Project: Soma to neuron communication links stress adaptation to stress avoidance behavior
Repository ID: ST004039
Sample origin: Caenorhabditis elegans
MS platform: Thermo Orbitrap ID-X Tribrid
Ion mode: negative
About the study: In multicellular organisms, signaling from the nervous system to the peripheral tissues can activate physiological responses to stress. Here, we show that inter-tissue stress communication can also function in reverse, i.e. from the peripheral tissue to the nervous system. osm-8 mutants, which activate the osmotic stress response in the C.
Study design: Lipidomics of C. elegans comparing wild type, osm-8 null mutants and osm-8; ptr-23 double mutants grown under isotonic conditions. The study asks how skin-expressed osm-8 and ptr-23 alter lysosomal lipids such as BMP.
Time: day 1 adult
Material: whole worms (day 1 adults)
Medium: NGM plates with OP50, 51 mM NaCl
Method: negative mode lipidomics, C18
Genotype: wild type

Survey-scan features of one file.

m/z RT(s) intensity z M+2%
289.0307 1138 5.3e4 - -
447.2597 1138 5.1e4 - -
714.6168 1140 4.2e5 - -
711.6252 1140 3.8e5 - -
838.6220 1140 2.7e5 - -
934.7424 1140 1.0e5 - -
969.7383 1140 6.6e4 1 -
828.6479 1141 2.8e5 1 16
929.7440 1141 1.1e5 1 -
461.2753 1141 7.2e4 - -
451.2182 1141 6.0e4 - -
353.1966 1141 5.7e4 - -
773.6615 1143 1.8e5 - -
1004.7668 1143 1.5e5 1 -
329.1968 1143 7.0e4 - -
953.7439 1143 6.8e4 - -
357.2279 1143 6.8e4 - -
515.2859 1143 5.4e4 - -
940.7345 1143 5.4e4 - -
297.1707 1143 5.2e4 - -
636.6280 1144 3.7e5 1 -
672.6064 1144 3.3e5 - -
758.6655 1144 2.8e5 1 -
630.5827 1144 2.1e5 1 -
796.6122 1144 2.0e5 1 -
709.5989 1144 2.0e5 - -
682.6351 1144 1.7e5 - -
766.4859 1144 1.2e5 2 -
979.7574 1144 8.6e4 - -
254.2205 1144 5.3e4 - -
655.5879 1146 5.0e5 1 -
811.7029 1146 3.5e5 1 -
959.7544 1146 3.3e5 1 -
922.3996 1146 3.1e5 - -
884.4541 1146 3.0e5 1 -
994.7828 1146 1.7e5 1 -
1495.9643 1146 1.6e5 1 32
933.7389 1146 1.5e5 - -
1030.7827 1146 1.3e5 - -
966.7506 1146 1.1e5 1 -
1020.7980 1146 6.5e4 - -
359.1345 1146 6.0e4 - -
936.7567 1146 5.6e4 - -
905.7433 1147 1.3e5 1 -
754.6555 1147 1.3e5 - -
377.2178 1147 7.8e4 - -
641.0903 1147 7.4e4 - -
747.4775 1147 7.0e4 2 -
401.2541 1147 5.7e4 - -
648.6276 1149 2.2e5 - -
962.9105 1149 1.4e5 1 -
934.8796 1149 1.4e5 - -
517.2652 1149 8.4e4 - -
329.2333 1149 8.3e4 - -
852.6899 1150 2.2e5 1 -
493.2289 1150 6.4e4 - -
416.0217 1150 6.1e4 - -
983.7531 1150 5.7e4 - -
854.6633 1152 3.8e5 1 -
760.4860 1152 2.9e5 2 -
746.6428 1152 2.7e5 1 -
832.7029 1152 1.4e5 - -
870.6480 1152 1.3e5 - -
964.7730 1152 1.2e5 - -
971.7541 1152 7.3e4 1 -
454.1927 1152 5.2e4 - -
990.7885 1153 1.1e5 1 -
736.6454 1153 1.1e5 - -
301.2019 1153 7.2e4 - -
709.5988 1155 1.9e5 1 -
735.6141 1155 1.8e5 1 -
992.7668 1155 1.3e5 1 -
954.7516 1156 2.2e5 1 -
313.0784 1156 2.2e5 - -
1042.7831 1156 1.3e5 1 -
662.6091 1156 8.9e4 - -
271.0824 1156 5.2e4 - -
773.4937 1158 4.4e5 2 -
679.5877 1158 2.6e5 1 -
947.7547 1158 2.5e5 1 -
1008.7964 1158 1.6e5 1 -
941.7439 1158 9.0e4 - -
1019.7861 1158 7.8e4 - -
982.7805 1160 1.8e5 1 -
985.7696 1161 9.4e4 1 -
944.7625 1161 6.6e4 - -
1016.8036 1161 5.8e4 1 -
434.2112 1161 5.1e4 - -
1006.7830 1163 5.0e5 1 -
728.6323 1163 3.6e5 - -
834.6796 1163 2.6e5 - -
814.6923 1163 2.6e5 - -
992.8029 1163 1.1e5 1 -
903.7287 1163 7.7e4 - -
935.7536 1163 6.7e4 - -
309.1705 1163 6.5e4 - -
501.3067 1163 5.4e4 - -
980.7671 1164 3.3e5 1 -
931.7598 1164 2.7e5 1 -
961.7701 1164 1.9e5 1 -
969.7723 1164 1.9e5 1 -
271.2278 1164 8.2e4 - -
868.6790 1166 1.2e5 1 -
431.1921 1166 8.5e4 - -
461.2026 1166 7.4e4 - -
794.6188 1167 2.5e5 1 -
650.6433 1167 1.2e5 - -
298.2467 1167 8.7e4 - -
389.2911 1167 8.6e4 - -
327.2176 1167 7.5e4 - -
644.5983 1167 7.2e4 - -
299.2227 1167 6.0e4 - -
283.2539 1167 5.1e4 - -
978.7883 1169 1.9e5 1 -
680.6555 1169 1.8e5 1 -
860.5105 1169 1.2e5 - -
713.6416 1169 1.2e5 - -
1497.9799 1169 9.7e4 1 -
942.7494 1169 8.2e4 - -
299.0061 1169 6.3e4 - -
299.2590 1169 6.3e4 - -
371.2800 1170 5.5e4 - -
842.6633 1172 3.4e5 1 -
973.7702 1172 2.8e5 1 -
317.1968 1172 9.6e4 - -
949.7702 1172 9.5e4 1 -
345.2280 1172 7.9e4 - -
533.2966 1172 7.0e4 - -
383.2800 1172 6.5e4 - -
787.6773 1173 4.0e5 - -
760.6586 1173 2.2e5 - -
313.0783 1173 1.9e5 - -
761.4936 1173 1.4e5 2 -
285.2070 1173 1.1e5 - -
953.7442 1173 7.0e4 - -
333.1918 1173 6.7e4 - -
335.1710 1173 5.3e4 - -
361.2229 1175 8.4e4 - -
945.7750 1176 2.7e5 1 -
980.8034 1176 1.3e5 1 -
929.7438 1176 8.9e4 1 -
353.1965 1176 5.9e4 - -
966.7883 1178 5.5e5 1 -
723.6142 1178 3.0e5 1 -
992.8040 1178 2.9e5 1 -
957.7744 1178 1.6e5 1 -
381.3371 1178 8.7e4 - -
956.7653 1178 8.3e4 - -
313.2019 1178 5.1e4 - -
774.5014 1179 1.7e5 2 -
299.2016 1179 6.8e4 - -
968.7661 1181 2.7e5 - -
987.7857 1181 2.1e5 1 -
583.5125 1181 1.3e5 - -
1022.8116 1181 1.1e5 1 -
283.2741 1181 6.4e4 - -
283.2550 1181 6.2e4 - -
856.6790 1182 5.4e5 1 -
1032.7985 1182 1.2e5 - -
906.7474 1182 6.1e4 - -
963.7831 1182 6.0e4 - -
374.1898 1182 5.9e4 - -
270.2518 1182 5.7e4 - -
798.7183 1184 2.9e5 - -
493.4987 1184 1.9e5 - -
975.7856 1184 1.8e5 - -
917.7443 1184 7.7e4 1 -
972.7934 1184 7.1e4 - -
325.2020 1184 6.2e4 - -
968.8035 1185 2.4e5 1 -
313.0784 1185 2.2e5 - -
1020.7984 1185 2.1e5 1 -
933.7755 1185 2.0e5 - -
943.7593 1185 2.0e5 1 -
994.8186 1185 1.6e5 1 -
1044.7985 1185 1.4e5 1 -
907.7593 1185 9.4e4 - -
964.7893 1185 6.0e4 - -
383.2072 1185 5.2e4 - -
912.4853 1187 4.8e5 - -
950.4308 1187 3.4e5 - -
737.6296 1187 2.7e5 1 -
466.3104 1187 1.3e5 - -
727.6568 1187 1.3e5 - -
537.3466 1187 1.2e5 1 -
311.2955 1187 1.2e5 - -
694.6701 1187 9.0e4 - -
706.6711 1187 7.4e4 - -
468.2813 1187 6.6e4 - -
274.1376 1187 5.8e4 - -
658.6140 1187 5.7e4 - -
383.2436 1187 5.3e4 - -
766.6924 1188 3.6e5 1 -
346.2596 1188 1.4e5 - -
297.2798 1188 1.2e5 - -
467.3027 1188 6.0e4 - -
273.1707 1188 5.2e4 - -
919.7601 1190 1.2e5 1 -
710.6298 1190 5.2e4 - -
989.8007 1191 1.3e5 1 -
